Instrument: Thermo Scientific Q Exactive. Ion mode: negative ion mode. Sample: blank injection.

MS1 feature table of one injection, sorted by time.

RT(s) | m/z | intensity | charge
63 | 736.138 | 5.9e4 | -
64 | 666.059 | 1.2e5 | 1
64 | 627.520 | 8.9e4 | -
65 | 123.989 | 1.2e5 | -
65 | 135.895 | 9.3e4 | -
65 | 159.939 | 1.3e5 | -
66 | 506.896 | 8.8e4 | -
66 | 200.023 | 5.6e4 | -
66 | 486.951 | 5.5e4 | -
67 | 613.112 | 1.7e5 | -
67 | 422.962 | 1.6e5 | -
67 | 817.212 | 1.6e5 | 1
67 | 207.945 | 1.5e5 | -
67 | 423.074 | 1.5e5 | -
67 | 482.957 | 1.5e5 | -
67 | 456.923 | 1.4e5 | -
67 | 516.918 | 1.2e5 | -
67 | 406.950 | 1.1e5 | -
67 | 595.101 | 1.1e5 | -
67 | 452.928 | 9.1e4 | -
67 | 396.901 | 9.0e4 | -
67 | 448.996 | 8.6e4 | -
67 | 502.903 | 7.6e4 | -
67 | 518.915 | 1.6e5 | -
67 | 227.059 | 1.6e5 | -
67 | 523.061 | 1.6e5 | -
67 | 504.900 | 1.6e5 | -
67 | 100.986 | 1.4e5 | -
67 | 436.977 | 1.3e5 | -
68 | 173.025 | 1.6e5 | -
68 | 430.390 | 1.2e5 | -
68 | 94.001 | 1.2e5 | -
68 | 226.065 | 1.1e5 | -
68 | 93.973 | 1.5e5 | -
68 | 451.306 | 1.5e5 | -
68 | 525.095 | 1.3e5 | -
68 | 352.213 | 8.4e4 | -
69 | 539.093 | 1.5e5 | -
69 | 461.312 | 1.3e5 | -
69 | 414.286 | 7.4e4 | -
